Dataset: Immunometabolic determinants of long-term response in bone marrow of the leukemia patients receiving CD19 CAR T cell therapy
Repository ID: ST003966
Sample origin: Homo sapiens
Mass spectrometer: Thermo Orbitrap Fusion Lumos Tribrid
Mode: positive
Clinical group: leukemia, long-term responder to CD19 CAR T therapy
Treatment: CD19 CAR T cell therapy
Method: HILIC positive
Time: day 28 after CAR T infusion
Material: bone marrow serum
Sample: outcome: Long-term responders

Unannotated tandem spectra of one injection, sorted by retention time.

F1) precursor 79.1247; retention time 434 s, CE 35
40.1484 9
40.6414 9
43.0400 15
43.3626 10
44.0462 14
44.4146 9
44.4159 9
47.6514 10
50.7251 14
57.9300 9
59.0683 15
60.2018 10
61.0822 47
61.0916 100
62.0885 19
62.0980 21
62.8266 9
71.2771 11
79.1244 96

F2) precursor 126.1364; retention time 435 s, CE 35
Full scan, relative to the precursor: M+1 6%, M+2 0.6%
42.4006 5
59.1202 6
62.0885 8
62.0979 27
64.1829 5
64.7212 5
74.7679 5
80.1307 100
81.1340 11
82.1375 11
87.4752 6
94.3554 5
94.7467 6
114.7783 5

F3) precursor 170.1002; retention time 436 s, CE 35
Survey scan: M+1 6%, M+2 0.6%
42.0336 1
49.0741 1
62.9815 1
68.0493 1
70.0648 1
111.0916 1
127.0229 1
128.9534 1
170.1002 100

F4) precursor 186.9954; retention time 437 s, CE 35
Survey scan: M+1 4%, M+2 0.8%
104.9919 100

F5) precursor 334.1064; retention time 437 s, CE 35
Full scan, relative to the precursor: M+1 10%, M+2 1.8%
170.1003 100

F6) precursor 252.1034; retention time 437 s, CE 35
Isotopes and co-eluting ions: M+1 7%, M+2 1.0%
170.1002 100

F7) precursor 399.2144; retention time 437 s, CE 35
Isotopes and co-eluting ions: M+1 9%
170.1002 100
317.2119 3

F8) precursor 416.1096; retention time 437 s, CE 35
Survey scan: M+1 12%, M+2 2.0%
170.1004 100
252.1035 3
334.1066 4

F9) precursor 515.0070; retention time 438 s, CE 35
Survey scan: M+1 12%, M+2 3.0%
104.9923 100
186.9954 81
268.9985 89

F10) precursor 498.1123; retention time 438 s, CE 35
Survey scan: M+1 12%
170.0999 100
252.1030 4
334.1060 16

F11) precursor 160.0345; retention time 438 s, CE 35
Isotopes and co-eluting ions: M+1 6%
64.9061 2
83.8706 3
89.0588 2
98.9312 2
137.0486 3
144.1440 2
160.0344 100

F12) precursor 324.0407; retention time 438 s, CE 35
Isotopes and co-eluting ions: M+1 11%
160.0344 100

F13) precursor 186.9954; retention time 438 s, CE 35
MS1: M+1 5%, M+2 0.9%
87.0136 17
104.9919 100
105.9952 78
109.0603 19
136.0057 16

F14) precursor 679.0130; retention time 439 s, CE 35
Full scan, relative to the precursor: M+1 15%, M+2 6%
104.9921 65
186.9951 77
268.9982 100
351.0010 10
433.0038 31
515.0064 4

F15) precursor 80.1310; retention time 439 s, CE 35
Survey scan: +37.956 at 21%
42.0416 8
44.0462 34
45.0525 2
48.0744 4
58.0697 4
60.0743 28
61.0916 8
62.0884 100

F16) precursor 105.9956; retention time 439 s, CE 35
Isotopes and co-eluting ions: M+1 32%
44.3556 95
48.8585 100
56.1461 88
62.2132 86
64.7933 81
81.1817 87
84.7759 78
88.0347 75
89.3414 80
103.6147 72

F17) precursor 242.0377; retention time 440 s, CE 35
104.9921 5
149.5910 2
149.6015 4
149.6153 3
149.6263 2
149.6372 2
160.0343 100
178.2903 2

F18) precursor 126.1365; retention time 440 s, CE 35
42.0416 14
42.9813 3
44.0461 6
45.9286 4
48.0744 15
49.0584 6
54.8936 3
58.0698 8
60.0743 13
61.0917 32
62.0884 100
65.0865 13
122.9540 4
126.1360 13

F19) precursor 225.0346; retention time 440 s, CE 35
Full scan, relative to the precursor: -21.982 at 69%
62.9814 10
104.9919 100
116.9919 12

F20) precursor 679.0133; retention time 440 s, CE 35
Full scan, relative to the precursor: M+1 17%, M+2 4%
104.9921 91
105.9955 11
186.9952 89
187.9986 26
268.9983 100
270.0017 58
351.0012 7
352.0045 6
433.0041 23
434.0075 28
515.0081 3
516.0093 4

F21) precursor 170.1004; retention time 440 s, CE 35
62.0794 11
112.1302 11
115.8602 12
170.1000 100

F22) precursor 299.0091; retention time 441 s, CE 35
104.9919 2
135.0024 100

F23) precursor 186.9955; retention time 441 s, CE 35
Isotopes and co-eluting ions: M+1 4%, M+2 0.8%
47.0432 81
59.9233 92
105.9650 87
159.0617 100

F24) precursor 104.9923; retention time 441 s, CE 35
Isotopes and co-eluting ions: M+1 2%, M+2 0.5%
42.8246 24
47.8254 24
49.6659 21
50.7254 55
60.4720 26
62.0646 22
63.0599 25
64.0154 100
65.2954 27
75.3181 24
84.5527 35

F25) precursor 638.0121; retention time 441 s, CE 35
104.9921 80
185.0044 6
186.9951 82
187.9984 3
206.9862 4
268.9980 100
270.0014 4
331.9949 3
351.0009 5
433.0038 15
515.0060 4

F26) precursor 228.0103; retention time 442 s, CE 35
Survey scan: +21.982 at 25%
104.9920 100

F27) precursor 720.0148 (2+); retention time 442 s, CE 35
104.9921 24
186.9953 56
187.9986 2
268.9984 100
270.0015 5
351.0013 7
433.0042 36
434.0076 3
515.0071 32
516.0103 4
597.0101 8
679.0127 5

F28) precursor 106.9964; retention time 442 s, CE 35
44.4458 56
50.7256 100
53.4282 41
54.0462 44
57.4707 43
61.3237 41
71.9907 45
79.5742 44
82.7894 45
82.9873 54
92.5653 42
95.5670 43
97.4208 41
99.6358 48

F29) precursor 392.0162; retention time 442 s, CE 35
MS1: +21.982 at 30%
104.9922 100
185.0047 3
186.9953 48
268.9984 17

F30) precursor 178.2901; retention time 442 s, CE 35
40.4070 24
47.6680 25
50.7256 44
57.3566 28
61.9081 26
64.0129 24
70.1128 29
72.2673 34
72.2891 24
74.5214 29
98.5031 25
100.7568 28
108.2184 27
109.6815 27
151.6757 30
167.3904 27
178.2925 100

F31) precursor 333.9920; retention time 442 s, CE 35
169.9857 100
170.1002 98
251.9890 2

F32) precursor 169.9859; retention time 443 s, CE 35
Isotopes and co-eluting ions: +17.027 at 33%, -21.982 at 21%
47.0050 25
125.1009 27
126.8449 27
135.0857 26
169.9854 100

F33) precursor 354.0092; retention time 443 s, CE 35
53.6150 25
72.3224 32
74.8484 26
83.3702 30
98.6275 29
104.9921 65
105.9950 34
106.5347 28
178.2852 100
264.4474 32

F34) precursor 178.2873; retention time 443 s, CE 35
45.9623 86
75.0011 100
99.8844 89
117.0856 98
152.8975 94

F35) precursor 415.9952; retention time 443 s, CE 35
104.9921 3
169.9857 100
170.1002 90
251.9891 15
252.1038 2
333.9927 4
334.1071 3

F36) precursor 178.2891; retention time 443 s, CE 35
48.8928 37
52.7704 38
55.9072 41
59.6609 40
67.7819 41
79.2538 43
87.3027 40
95.6472 44
178.2896 100

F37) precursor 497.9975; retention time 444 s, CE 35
104.9921 3
169.9857 51
170.1002 100
251.9891 10
252.1036 4
333.9926 7
334.1072 12

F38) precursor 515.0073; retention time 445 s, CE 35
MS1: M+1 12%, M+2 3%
104.9921 100
186.9951 77
268.9982 96

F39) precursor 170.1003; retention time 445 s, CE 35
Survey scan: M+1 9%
62.9937 9
68.0494 12
70.0648 18
143.1605 8
170.0999 100

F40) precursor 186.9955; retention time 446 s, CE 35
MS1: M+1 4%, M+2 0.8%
104.9919 100
